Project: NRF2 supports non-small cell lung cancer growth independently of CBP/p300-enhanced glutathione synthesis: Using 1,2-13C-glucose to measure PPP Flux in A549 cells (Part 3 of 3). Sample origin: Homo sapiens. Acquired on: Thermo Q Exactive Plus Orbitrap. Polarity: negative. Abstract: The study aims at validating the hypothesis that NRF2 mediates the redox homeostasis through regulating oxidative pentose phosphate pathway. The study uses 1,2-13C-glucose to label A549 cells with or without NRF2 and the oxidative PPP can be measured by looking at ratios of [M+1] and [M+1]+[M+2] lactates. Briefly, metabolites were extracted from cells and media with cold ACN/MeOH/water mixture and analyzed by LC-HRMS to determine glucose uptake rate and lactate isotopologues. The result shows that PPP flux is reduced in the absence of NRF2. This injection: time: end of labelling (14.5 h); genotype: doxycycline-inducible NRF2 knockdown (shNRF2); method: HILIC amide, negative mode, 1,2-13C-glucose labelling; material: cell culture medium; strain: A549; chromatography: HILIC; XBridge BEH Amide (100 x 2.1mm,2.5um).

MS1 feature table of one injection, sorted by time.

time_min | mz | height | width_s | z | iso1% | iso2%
0.96 | 300.026 | 2.5e5 | 4 | - | - | -
0.96 | 221.154 | 2.2e5 | 3 | - | - | -
0.96 | 507.030 | 2.1e5 | 4 | - | - | -
0.96 | 376.024 | 1.7e5 | 2 | - | - | -
0.96 | 484.782 | 1.7e5 | 3 | - | - | -
0.96 | 92.020 | 1.6e5 | 5 | - | - | -
0.96 | 403.288 | 1.5e5 | 3 | - | - | -
0.96 | 323.171 | 1.4e5 | 2 | - | - | -
0.96 | 217.042 | 1.3e5 | 2 | - | - | -
0.96 | 522.083 | 1.3e5 | 3 | - | - | -
0.96 | 180.041 | 8.8e4 | 8 | - | - | -
0.96 | 365.267 | 7.4e5 | 4 | 1 | 30 | -
0.96 | 186.113 | 5.2e5 | 3 | - | - | -
0.96 | 279.233 | 3.4e5 | 3 | - | - | -
0.96 | 315.254 | 3.3e5 | 3 | - | - | -
0.96 | 359.048 | 3.3e5 | 3 | - | - | -
0.96 | 261.813 | 2.8e5 | 4 | - | - | -
0.96 | 511.473 | 2.8e5 | 2 | - | - | -
0.96 | 207.138 | 2.3e5 | 2 | - | - | -
0.96 | 523.331 | 2.2e5 | 2 | - | - | -
0.96 | 393.268 | 2.0e5 | 3 | - | - | -
0.96 | 343.285 | 1.9e5 | 3 | - | - | -
0.96 | 155.107 | 1.8e5 | 13 | - | - | -
0.96 | 279.160 | 1.6e5 | 4 | - | - | -
0.96 | 346.871 | 1.5e5 | 7 | - | - | -
0.96 | 203.110 | 1.5e5 | 3 | - | - | -
0.96 | 183.138 | 1.4e5 | 10 | - | - | -
0.96 | 295.155 | 1.3e5 | 3 | - | - | -
0.96 | 311.259 | 9.6e4 | 2 | - | - | -
0.97 | 219.102 | 1.5e6 | 2 | 1 | 16 | -
0.97 | 410.222 | 9.0e5 | 3 | 1 | 22 | 26
0.97 | 277.144 | 5.3e5 | 3 | 1 | 20 | -
0.97 | 171.102 | 4.4e5 | 6 | - | - | -
0.97 | 193.090 | 3.7e5 | 3 | - | - | -
0.97 | 63.808 | 3.4e5 | 3 | - | - | -
0.97 | 375.024 | 2.8e5 | 3 | - | - | -
0.97 | 392.846 | 2.7e5 | 16 | - | - | -
0.97 | 323.220 | 2.6e5 | 3 | - | - | -
0.97 | 88.969 | 2.0e5 | 3 | - | - | -
0.97 | 353.210 | 1.9e5 | 2 | - | - | -
0.97 | 225.149 | 1.9e5 | 3 | - | - | -
0.97 | 187.097 | 1.8e5 | 2 | - | - | -
0.97 | 413.222 | 1.6e5 | 4 | - | - | -
0.97 | 225.185 | 1.3e5 | 8 | - | - | -
0.97 | 95.980 | 1.1e5 | 2 | - | - | -
0.97 | 383.190 | 1.1e5 | 4 | - | - | -
0.97 | 327.086 | 1.0e5 | 5 | - | - | -
0.97 | 212.129 | 1.0e5 | 1 | - | - | -
0.97 | 505.050 | 9.4e4 | 2 | - | - | -
0.97 | 282.995 | 9.3e4 | 2 | - | - | -
0.97 | 137.985 | 9.3e4 | 4 | - | - | -
0.97 | 298.046 | 1.6e6 | 3 | - | - | -
0.97 | 630.485 | 1.2e6 | 3 | 1 | 46 | 10
0.97 | 337.236 | 9.2e5 | 3 | 1 | 20 | -
0.97 | 237.149 | 8.0e5 | 3 | - | - | -
0.97 | 253.217 | 5.6e5 | 3 | 1 | 23 | 59
0.97 | 355.158 | 1.1e5 | 2 | - | - | -
0.97 | 155.005 | 7.0e4 | 2 | - | - | -
0.98 | 315.058 | 1.2e6 | 2 | 1 | 16 | 12
0.98 | 317.212 | 3.2e5 | 4 | - | - | -
0.98 | 495.300 | 2.9e5 | 2 | - | - | -
0.98 | 285.065 | 2.8e5 | 3 | - | - | -
0.98 | 149.993 | 2.3e5 | 79 | - | - | -
0.98 | 389.291 | 1.9e5 | 4 | - | - | -
0.98 | 327.057 | 1.8e5 | 8 | - | - | -
0.98 | 283.228 | 1.7e5 | 6 | - | - | -
0.98 | 588.231 | 1.6e5 | 3 | - | - | -
0.98 | 508.031 | 1.4e5 | 3 | - | - | -
0.98 | 194.996 | 1.2e5 | 2 | - | - | -
0.98 | 375.257 | 1.1e5 | 2 | - | - | -
0.98 | 211.097 | 9.1e4 | 12 | - | - | -
0.98 | 299.044 | 1.2e6 | 3 | 1 | 15 | -
0.98 | 114.933 | 4.6e5 | 4 | - | - | -
0.98 | 267.233 | 3.1e5 | 3 | - | - | -
0.98 | 492.180 | 2.9e5 | 4 | 1 | 31 | -
0.98 | 156.000 | 2.8e5 | 115 | - | - | -
0.98 | 433.317 | 2.2e5 | 2 | - | - | -
0.98 | 156.997 | 2.1e5 | 59 | - | - | -
0.98 | 82.028 | 1.9e5 | 53 | - | - | -
0.98 | 337.025 | 1.9e5 | 3 | - | - | -
0.98 | 243.053 | 1.9e5 | 3 | - | - | -
0.98 | 177.091 | 1.6e5 | 2 | - | - | -
0.98 | 235.134 | 1.6e5 | 4 | - | - | -
0.98 | 299.081 | 1.5e5 | 2 | - | - | -
0.98 | 221.103 | 1.4e5 | 3 | - | - | -
0.98 | 145.050 | 1.3e5 | 3 | - | - | -
0.98 | 209.118 | 1.3e5 | 5 | - | - | -
0.98 | 196.010 | 1.3e5 | 3 | - | - | -
0.98 | 235.170 | 1.2e5 | 3 | - | - | -
0.98 | 258.242 | 9.6e4 | 3 | - | - | -
0.98 | 183.102 | 8.5e4 | 7 | - | - | -
0.99 | 207.011 | 1.1e6 | 3 | 1 | 14 | -
0.99 | 433.012 | 2.4e5 | 3 | - | - | -
0.99 | 141.091 | 1.3e5 | 4 | - | - | -
0.99 | 434.012 | 1.3e5 | 1 | - | - | -
0.99 | 191.107 | 1.2e5 | 3 | - | - | -
0.99 | 387.229 | 1.0e5 | 3 | - | - | -
0.99 | 173.081 | 8.1e4 | 3 | - | - | -
0.99 | 119.016 | 1.1e6 | 33 | - | - | -
0.99 | 101.023 | 1.1e6 | 4 | 1 | 6 | -
